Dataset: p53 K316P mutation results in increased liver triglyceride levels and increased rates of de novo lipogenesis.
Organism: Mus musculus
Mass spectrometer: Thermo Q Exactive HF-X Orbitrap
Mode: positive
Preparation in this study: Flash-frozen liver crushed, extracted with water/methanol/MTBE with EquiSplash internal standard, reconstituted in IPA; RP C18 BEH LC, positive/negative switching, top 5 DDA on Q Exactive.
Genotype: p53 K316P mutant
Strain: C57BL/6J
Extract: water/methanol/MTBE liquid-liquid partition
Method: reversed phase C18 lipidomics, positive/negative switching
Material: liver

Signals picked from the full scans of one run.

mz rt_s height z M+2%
951.8194 785 2.5e6 - -
678.6755 785 2.3e6 - -
908.7735 785 1.9e6 1 -
329.1676 785 1.7e6 - -
849.6970 787 2.3e7 1 -
882.7334 787 8.4e6 1 -
696.6859 787 6.5e6 1 -
936.8050 787 3.0e6 - -
802.6919 787 2.9e6 - -
987.8239 787 1.8e6 - -
976.8315 788 9.5e6 1 26
962.8201 788 9.3e6 1 -
938.7775 788 7.0e6 1 -
1435.9661 788 6.8e6 1 44
984.8039 788 4.7e6 1 -
857.7038 788 2.8e6 - -
1541.0270 788 2.4e6 - -
998.8192 788 1.8e6 - -
429.3190 788 1.8e6 - -
922.7514 788 1.6e6 - -
789.6182 788 1.5e6 - -
1824.4262 788 1.4e6 - -
788.6752 789 1.5e7 1 -
975.7431 789 1.4e7 1 27
1013.7010 789 1.2e7 1 -
845.6634 789 1.2e7 1 -
1012.8354 789 9.9e6 1 -
1026.8490 789 9.0e6 1 26
213.1638 789 8.7e6 - -
695.5031 789 6.7e6 1 -
823.6822 789 6.3e6 1 -
861.6364 789 4.3e6 - -
793.6336 789 3.9e6 - -
201.1638 789 3.5e6 - -
1130.8733 789 3.5e6 - -
889.6580 789 3.2e6 - -
1185.8449 789 3.1e6 - -
544.4445 789 2.0e6 - -
332.3310 789 1.6e6 - -
910.7908 789 1.3e6 - -
1518.0276 791 1.4e7 1 -
1522.9775 791 7.5e6 1 -
369.4289 791 3.4e6 - -
340.3941 791 2.2e6 - -
635.5970 791 2.2e6 - -
648.7379 792 2.4e7 1 -
1495.9596 792 2.3e7 1 -
1414.9759 792 1.1e7 1 44
1018.7851 792 1.0e7 1 -
874.7260 792 9.8e6 - -
936.7589 792 8.5e6 1 -
1156.8867 792 7.4e6 1 -
974.7288 792 5.4e6 - -
828.7086 792 4.3e6 - -
676.6611 792 3.8e6 1 -
726.6963 792 3.3e6 - -
877.8044 792 2.0e6 - -
878.7236 793 1.2e7 1 -
1419.9297 793 9.2e6 1 -
905.7411 793 8.1e6 - -
495.4412 793 8.0e6 1 -
1494.9432 793 5.3e6 - -
636.6645 793 3.1e6 - -
812.6118 793 2.9e6 - -
661.6128 793 2.9e6 - -
856.7329 793 2.9e6 - -
1527.0089 793 1.6e6 - -
738.6601 795 2.2e7 1 19
712.6451 795 2.0e7 1 15
467.4095 795 1.0e7 1 -
439.3782 795 8.7e6 - -
941.8015 795 8.2e6 - -
465.3940 795 5.9e6 - -
593.4566 795 5.1e6 1 -
523.4725 795 4.2e6 - -
549.4877 795 4.0e6 1 -
967.8175 795 3.6e6 - -
1511.0618 795 3.0e6 - -
619.5257 795 1.8e6 - -
319.2630 795 1.7e6 - -
1487.9363 796 2.4e7 1 49
1551.0993 796 9.3e6 1 46
491.4094 796 7.3e6 - -
493.4255 796 7.3e6 1 -
1187.7470 796 7.1e6 1 -
585.4876 796 6.4e6 1 -
1537.0837 796 5.9e6 1 -
1169.7412 796 5.6e6 - -
1509.0504 796 5.0e6 - -
583.4714 796 4.3e6 - -
863.7096 796 3.5e6 - -
1456.9970 796 3.3e6 - -
829.7119 796 2.6e6 - -
930.7534 797 2.3e7 1 -
1431.9699 797 5.4e6 1 54
1502.8984 797 3.5e6 1 -
296.2948 797 2.6e6 - -
643.4735 797 1.8e6 - -
613.4839 797 1.6e6 - -
568.4454 797 1.5e6 - -
